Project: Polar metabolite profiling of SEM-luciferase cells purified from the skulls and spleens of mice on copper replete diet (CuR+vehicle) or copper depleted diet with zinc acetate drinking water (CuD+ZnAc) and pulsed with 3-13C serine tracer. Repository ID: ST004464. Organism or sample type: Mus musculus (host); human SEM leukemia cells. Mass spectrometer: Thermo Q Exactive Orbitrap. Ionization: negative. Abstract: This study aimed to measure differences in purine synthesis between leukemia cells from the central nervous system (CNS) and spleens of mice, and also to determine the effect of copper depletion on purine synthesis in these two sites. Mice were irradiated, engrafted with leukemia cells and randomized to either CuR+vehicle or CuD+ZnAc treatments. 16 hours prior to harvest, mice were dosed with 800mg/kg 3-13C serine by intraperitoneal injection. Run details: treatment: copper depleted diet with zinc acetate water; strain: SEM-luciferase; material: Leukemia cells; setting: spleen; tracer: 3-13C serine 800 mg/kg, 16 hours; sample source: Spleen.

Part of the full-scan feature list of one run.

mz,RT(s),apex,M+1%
171.067,570,2.3e5,-
116.072,570,1.7e5,-
112.012,572,1.7e6,-
78.959,572,1.7e6,-
205.160,572,9.1e5,-
129.026,572,4.3e5,-
265.149,572,2.8e5,-
158.018,572,2.7e5,-
495.082,572,2.5e5,-
435.057,573,3.4e5,-
377.074,573,2.4e5,-
164.036,573,1.7e5,-
124.988,573,1.6e5,-
495.041,574,3.4e5,-
166.051,574,1.8e5,-
215.978,574,1.8e5,-
269.132,574,1.5e5,-
193.036,575,9.5e5,-
129.015,575,8.4e5,-
481.041,575,7.4e5,73
183.007,575,5.6e5,-
231.052,575,4.8e5,-
247.032,575,4.5e5,-
310.032,575,4.3e5,-
227.203,575,4.2e5,-
275.014,575,3.5e5,-
201.005,576,2.1e6,-
557.081,576,1.5e6,18
243.028,576,1.3e6,-
292.021,576,9.4e5,-
207.052,576,6.7e5,-
153.991,576,5.0e5,-
202.073,576,4.3e5,-
200.021,576,2.9e5,-
479.086,576,2.9e5,-
561.052,576,2.4e5,-
154.985,576,2.1e5,-
173.017,577,2.9e6,13
523.074,577,1.1e6,28
381.544,577,8.2e5,-
440.999,577,4.4e5,-
270.039,577,4.0e5,-
121.041,577,3.0e5,-
198.005,577,2.8e5,-
239.035,577,2.1e5,-
354.022,578,1.2e6,-
267.074,578,1.2e6,-
350.051,578,5.2e5,-
106.023,578,4.2e5,-
695.092,578,4.2e5,-
510.042,578,3.8e5,-
154.004,578,3.3e5,-
112.041,578,2.7e5,-
112.988,580,2.2e6,-
100.041,580,1.3e6,-
377.035,580,9.1e5,30
332.040,580,7.7e5,-
274.011,580,5.7e5,-
116.036,580,5.4e5,-
141.009,580,5.3e5,-
323.079,580,4.2e5,-
314.029,580,3.8e5,-
444.034,580,3.6e5,-
275.126,580,3.4e5,-
365.010,580,3.0e5,-
105.038,580,2.9e5,-
167.036,580,2.5e5,-
372.033,580,2.3e5,-
422.052,580,2.2e5,-
100.004,580,2.0e5,-
303.014,581,1.7e6,-
555.065,581,1.5e6,22
161.994,581,1.2e6,-
369.023,581,1.0e6,-
755.081,581,6.7e5,-
118.999,581,5.7e5,-
338.027,581,5.4e5,-
421.025,581,4.1e5,-
423.060,581,3.5e5,-
378.038,581,2.6e5,-
159.067,581,2.4e5,-
177.020,581,2.3e5,-
219.015,581,2.2e5,-
146.025,581,1.9e5,-
157.015,582,1.5e6,-
175.018,582,8.1e5,-
154.981,582,6.6e5,-
126.020,582,4.4e5,-
316.045,582,3.5e5,-
285.026,582,3.3e5,-
223.025,582,3.2e5,-
140.019,582,2.9e5,-
437.021,582,2.7e5,-
197.972,582,2.6e5,-
279.000,582,2.2e5,-
112.988,583,2.1e6,-
149.028,583,5.4e5,-
602.989,583,5.4e5,-
181.015,583,5.2e5,-
153.991,583,5.0e5,-
417.054,583,4.6e5,-
182.994,583,3.5e5,-
241.036,583,3.0e5,-
125.900,583,2.9e5,-
139.023,583,2.2e5,-
228.997,584,1.8e6,-
415.038,584,1.5e6,17
399.043,584,1.5e6,16
370.017,584,5.5e5,-
407.085,584,4.1e5,-
209.020,584,3.8e5,-
217.990,584,3.7e5,-
196.062,584,2.7e5,-
568.986,584,2.4e5,-
143.072,584,2.2e5,-
469.086,584,2.0e5,-
429.971,584,2.0e5,-
294.084,584,1.7e5,-
208.019,585,1.5e6,-
427.967,585,1.2e6,-
214.986,585,3.0e5,-
200.974,585,2.7e5,-
135.045,585,2.7e5,-
257.031,585,2.6e5,-
171.103,585,2.3e5,-
461.904,585,2.2e5,-
269.132,585,1.7e5,-
154.003,587,5.1e5,-
351.095,587,4.1e5,-
168.031,587,2.7e5,-
129.056,587,2.7e5,-
377.074,587,2.7e5,-
205.036,587,2.3e5,-
142.051,587,2.2e5,-
171.140,587,1.9e5,-
189.022,587,1.9e5,-
211.025,587,1.9e5,-
229.013,588,5.9e5,-
180.005,588,2.2e5,-
128.010,588,2.0e5,-
144.997,589,2.8e5,-
298.157,589,2.4e5,-
287.042,589,2.3e5,-
213.041,589,2.3e5,-
291.037,589,1.9e5,-
130.051,589,1.8e5,-
233.012,589,1.6e5,-
259.972,590,1.4e6,-
445.019,590,6.9e5,-
95.014,590,2.2e5,-
103.004,591,1.9e6,-
304.993,591,4.1e5,-
310.980,591,2.6e5,-
400.991,591,2.5e5,-
570.998,591,2.3e5,-
461.076,591,2.1e5,-
130.015,591,1.7e5,-
422.028,592,1.3e6,-
219.979,592,7.8e5,-
357.949,592,5.0e5,-
411.049,592,2.8e5,-
335.967,592,2.7e5,-
125.901,592,2.4e5,-
115.077,592,2.0e5,-
406.033,593,3.3e6,-
322.046,593,3.2e6,9
424.043,593,1.5e6,-
288.997,593,9.2e5,-
136.963,593,3.5e5,-
183.013,593,3.4e5,-
205.000,593,3.1e5,-
230.968,593,2.6e5,-
291.084,593,2.5e5,-
511.076,593,2.2e5,-
362.994,593,2.1e5,-
154.050,593,2.1e5,-
155.035,593,2.0e5,-
493.066,593,2.0e5,-
82.030,593,1.9e5,-
366.069,593,1.9e5,-
454.092,593,1.8e5,-
304.984,593,1.4e5,-
216.929,595,1.6e6,-
198.918,595,7.4e5,-
420.023,595,5.5e5,-
185.010,595,4.9e5,-
98.974,595,4.8e5,-
455.087,595,4.5e5,-
521.061,595,4.1e5,-
307.008,595,4.0e5,-
261.110,595,3.4e5,-
493.946,595,2.9e5,-
394.993,595,2.8e5,-
421.041,595,2.3e5,-
525.944,595,2.2e5,-
537.055,595,2.1e5,-
275.946,595,2.0e5,-
180.953,595,1.9e5,-
541.087,595,1.7e5,-
157.015,596,1.4e6,-
259.023,596,7.7e5,-
314.906,596,6.1e5,-
135.971,596,3.4e5,-
198.005,596,3.0e5,-
423.080,596,3.0e5,-
280.037,596,2.4e5,-
281.250,596,2.2e5,-
124.023,596,2.1e5,-
481.066,596,2.0e5,-
395.029,597,1.1e6,-
197.978,597,1.1e6,-
333.061,597,9.3e5,-
292.924,597,4.7e5,-
392.018,597,4.5e5,-
273.002,597,4.4e5,-
198.000,597,3.5e5,-
158.926,597,3.3e5,-
132.947,597,3.1e5,-
197.972,597,2.9e5,-
151.041,597,1.5e5,-
377.019,598,2.5e6,15
492.944,598,1.4e6,-
254.914,598,2.2e5,-
297.245,598,1.8e5,-
308.059,598,1.8e5,-
393.013,599,1.5e6,11
376.022,599,7.1e5,-
175.019,599,5.7e5,-
412.884,599,2.8e5,-
394.033,599,2.7e5,-
171.103,599,2.3e5,-
214.001,599,2.0e5,-
87.045,599,1.9e5,-
100.004,599,1.9e5,-
361.024,600,1.5e6,14
177.005,600,1.0e6,-
118.952,600,8.3e5,-
337.043,600,7.5e5,-
133.009,600,4.9e5,-
153.991,600,4.9e5,-
336.063,600,3.7e5,-
396.033,600,2.7e5,-
495.081,600,2.6e5,-
376.043,600,2.2e5,-
480.984,602,1.1e6,16
161.046,602,9.1e5,-
366.041,602,5.0e5,-
270.987,602,4.5e5,-
294.985,602,3.8e5,-
96.973,602,3.2e5,-
349.043,602,2.3e5,-
113.000,602,2.3e5,-
210.983,602,2.0e5,-
459.080,602,1.7e5,-
181.026,602,1.3e5,-
490.074,602,1.3e5,-
351.039,603,2.7e6,11
133.020,603,7.5e5,-
350.043,603,7.2e5,-
305.033,603,6.1e5,-
154.004,603,5.1e5,-
119.017,603,4.7e5,-
221.061,603,4.3e5,-
401.017,603,3.5e5,-
235.047,603,2.8e5,-
133.055,603,2.1e5,-
570.999,603,1.9e5,-
249.026,603,1.6e5,-
317.033,604,3.5e6,11
319.013,604,1.5e6,-
332.032,604,1.2e6,-
348.027,604,1.2e6,-
274.026,604,1.1e6,-
309.048,604,9.4e5,-
360.027,604,4.1e5,-
318.016,604,4.0e5,-
463.075,604,3.4e5,-
277.038,604,3.0e5,-
279.073,604,2.3e5,-
135.051,604,2.0e5,-
321.028,604,1.9e5,-
157.088,604,1.4e5,-
315.018,605,7.6e5,-
159.011,605,2.0e5,-
465.071,605,1.6e5,-
359.008,605,1.3e5,-
316.037,606,9.5e5,-
174.013,606,8.9e5,-
301.021,606,4.2e5,-
137.028,606,3.6e5,-
391.090,606,2.8e5,-
314.021,606,2.3e5,-
167.005,606,1.7e5,-
281.052,606,1.5e5,-
279.037,606,1.4e5,-
303.037,607,1.7e6,-
132.974,607,2.6e5,-
125.900,607,2.3e5,-
252.974,607,2.2e5,-
219.015,607,2.2e5,-
163.074,607,2.1e5,-
133.056,607,2.1e5,-
121.041,607,2.0e5,-
143.035,607,1.8e5,-
287.924,607,1.8e5,-
213.079,607,1.6e5,-
351.058,607,1.5e5,-
324.067,608,5.2e5,-
373.024,608,3.8e5,-
128.983,608,2.1e5,-
82.961,608,1.7e5,-
365.038,610,3.4e6,-
307.032,610,1.1e6,-
153.991,610,5.1e5,-
382.552,610,3.6e5,-
237.125,610,2.4e5,-
347.027,610,1.8e5,-
451.075,610,1.8e5,-
503.056,610,1.8e5,-
629.139,611,3.5e5,-
304.040,611,2.8e5,-
183.030,611,2.2e5,-
154.051,611,2.0e5,-
171.140,611,2.0e5,-
241.218,611,1.3e5,-
323.063,612,3.4e6,-
461.059,612,5.1e5,-
213.041,612,3.7e5,-
195.031,612,3.6e5,-
425.095,612,2.1e5,-
273.026,612,2.0e5,-
127.040,612,1.9e5,-
168.991,613,6.3e5,-
568.984,613,5.3e5,-
263.042,613,3.3e5,-
467.037,613,2.6e5,-
172.002,613,2.1e5,-
111.995,613,1.9e5,-
499.202,613,1.8e5,-
175.062,613,1.6e5,-
177.020,613,1.5e5,-
197.979,614,1.3e6,-
257.031,614,6.1e5,-
410.104,614,1.5e5,-
389.019,615,6.7e5,-
380.066,615,4.5e5,-
493.067,615,2.7e5,-
185.046,615,2.3e5,-
467.087,615,2.3e5,-
277.145,615,1.6e5,-
425.040,617,2.6e6,12
112.988,617,1.7e6,-
406.033,617,1.7e6,-
88.988,617,1.5e6,-
135.023,617,5.4e5,-
289.034,617,4.6e5,-
91.030,617,2.2e5,-
269.132,617,1.9e5,-
381.106,617,1.8e5,-
297.245,617,1.5e5,-
197.984,618,2.2e6,-
393.013,618,1.4e6,16
408.033,618,1.0e6,26
477.071,618,7.4e5,30
326.975,618,5.1e5,-
249.062,618,5.0e5,-
476.075,618,2.3e5,-
180.031,618,2.1e5,-
108.046,618,1.9e5,-
114.937,619,2.3e5,-
154.948,619,2.3e5,-
196.979,620,2.2e5,-
82.030,620,1.9e5,-
527.974,621,2.0e6,-
88.988,621,1.9e6,-
135.025,621,1.5e6,-
135.037,621,7.0e5,-
625.951,621,6.1e5,-
535.039,621,2.7e5,-
438.984,621,2.7e5,-
171.103,621,2.6e5,-
291.037,621,2.0e5,-
149.010,621,1.8e5,-
199.062,621,1.4e5,-
217.036,622,1.5e6,-
527.957,622,9.0e5,35
252.491,622,5.4e5,-
195.052,622,5.2e5,-
135.073,622,4.7e5,-
306.053,622,2.9e5,-
198.063,622,2.2e5,-
228.997,624,2.6e6,7
279.054,624,9.3e5,-
352.042,624,3.2e5,-
105.758,624,3.1e5,-
457.997,624,3.1e5,-
543.945,624,2.9e5,-
278.058,624,2.9e5,-
558.914,624,2.8e5,-
422.791,624,2.5e5,-
